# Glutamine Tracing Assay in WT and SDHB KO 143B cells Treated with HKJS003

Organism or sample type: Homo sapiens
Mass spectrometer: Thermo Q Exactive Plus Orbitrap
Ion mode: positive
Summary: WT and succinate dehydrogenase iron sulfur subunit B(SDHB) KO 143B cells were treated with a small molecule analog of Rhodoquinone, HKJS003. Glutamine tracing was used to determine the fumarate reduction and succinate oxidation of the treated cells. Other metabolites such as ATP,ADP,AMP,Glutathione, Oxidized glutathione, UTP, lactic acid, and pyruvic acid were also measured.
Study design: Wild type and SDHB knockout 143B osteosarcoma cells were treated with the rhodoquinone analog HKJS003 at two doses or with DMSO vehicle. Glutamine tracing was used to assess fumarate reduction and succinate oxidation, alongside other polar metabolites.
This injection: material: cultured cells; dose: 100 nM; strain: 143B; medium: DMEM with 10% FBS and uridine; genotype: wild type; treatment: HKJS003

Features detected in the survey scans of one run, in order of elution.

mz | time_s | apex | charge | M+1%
396.196 | 393 | 1.0e5 | - | -
356.218 | 393 | 9.7e4 | - | -
256.059 | 393 | 8.2e4 | - | -
101.116 | 393 | 4.6e4 | - | -
160.133 | 393 | 4.5e4 | - | -
168.069 | 393 | 4.4e4 | - | -
337.144 | 393 | 4.1e4 | - | -
178.119 | 393 | 3.7e4 | - | -
319.055 | 393 | 3.4e4 | - | -
164.930 | 393 | 3.3e4 | - | -
150.128 | 393 | 3.0e4 | - | -
118.094 | 394 | 1.8e5 | - | -
140.986 | 394 | 1.1e5 | - | -
72.085 | 394 | 7.0e4 | - | -
185.165 | 394 | 4.0e4 | - | -
185.129 | 394 | 3.8e4 | - | -
149.082 | 394 | 3.7e4 | - | -
424.364 | 394 | 3.0e4 | - | -
118.083 | 395 | 3.7e5 | - | -
270.145 | 395 | 1.2e5 | - | -
313.176 | 395 | 4.3e4 | - | -
134.118 | 395 | 4.0e4 | - | -
167.082 | 395 | 3.3e4 | - | -
263.134 | 397 | 7.9e4 | - | -
139.988 | 397 | 7.6e4 | - | -
142.948 | 397 | 5.1e4 | - | -
560.471 | 397 | 5.1e4 | - | -
220.926 | 397 | 4.7e4 | - | -
159.100 | 397 | 3.4e4 | - | -
307.077 | 397 | 3.1e4 | - | -
284.099 | 398 | 3.1e5 | - | -
322.055 | 398 | 2.9e5 | - | -
123.081 | 398 | 4.5e4 | - | -
126.128 | 398 | 4.0e4 | - | -
152.057 | 400 | 3.5e5 | - | -
170.096 | 400 | 7.3e4 | - | -
248.027 | 400 | 6.6e4 | - | -
146.154 | 400 | 6.1e4 | - | -
154.123 | 400 | 5.8e4 | - | -
158.165 | 400 | 5.5e4 | - | -
113.035 | 400 | 5.4e4 | - | -
215.095 | 400 | 3.4e4 | - | -
227.164 | 401 | 6.6e4 | - | -
155.082 | 401 | 3.5e4 | - | -
156.102 | 403 | 3.9e5 | - | -
136.112 | 403 | 7.2e4 | - | -
82.014 | 403 | 6.1e4 | - | -
143.154 | 403 | 5.8e4 | - | -
144.175 | 403 | 4.8e4 | - | -
154.990 | 403 | 4.3e4 | - | -
160.035 | 404 | 2.9e5 | - | -
116.065 | 404 | 2.3e5 | - | -
220.093 | 404 | 6.5e4 | - | -
152.107 | 404 | 5.6e4 | - | -
264.125 | 404 | 3.9e4 | - | -
116.063 | 405 | 2.1e5 | - | -
116.081 | 405 | 1.3e5 | - | -
143.069 | 405 | 1.1e5 | - | -
437.133 | 405 | 1.0e5 | - | -
144.066 | 405 | 1.0e5 | - | -
363.090 | 405 | 9.9e4 | - | -
145.134 | 405 | 9.0e4 | - | -
85.077 | 405 | 7.3e4 | - | -
97.992 | 405 | 5.4e4 | - | -
138.053 | 407 | 3.4e5 | - | -
163.111 | 407 | 1.9e5 | - | -
98.072 | 407 | 1.9e5 | - | -
124.089 | 407 | 1.4e5 | - | -
206.081 | 407 | 1.1e5 | - | -
126.092 | 407 | 9.7e4 | - | -
105.045 | 407 | 9.1e4 | - | -
286.238 | 407 | 9.0e4 | - | -
193.095 | 407 | 9.0e4 | - | -
371.163 | 407 | 6.2e4 | - | -
190.050 | 407 | 5.6e4 | - | -
377.229 | 407 | 5.1e4 | - | -
215.139 | 407 | 3.9e4 | - | -
211.105 | 408 | 4.1e5 | - | -
124.087 | 408 | 3.4e5 | - | -
73.070 | 408 | 2.7e5 | - | -
225.132 | 408 | 2.0e5 | - | -
327.159 | 408 | 1.9e5 | - | -
160.076 | 408 | 1.2e5 | - | -
192.074 | 408 | 1.2e5 | - | -
101.071 | 408 | 9.0e4 | - | -
107.049 | 408 | 8.2e4 | - | -
133.061 | 408 | 8.1e4 | - | -
399.250 | 408 | 8.1e4 | - | -
167.093 | 408 | 7.2e4 | - | -
182.099 | 408 | 6.7e4 | - | -
171.138 | 408 | 6.3e4 | - | -
152.071 | 408 | 6.3e4 | - | -
182.058 | 408 | 6.0e4 | - | -
388.254 | 408 | 5.1e4 | - | -
360.141 | 408 | 4.9e4 | - | -
320.054 | 408 | 4.6e4 | - | -
204.063 | 410 | 5.2e5 | 1 | 9
225.173 | 410 | 3.4e5 | - | -
223.108 | 410 | 1.9e5 | - | -
132.081 | 410 | 1.7e5 | - | -
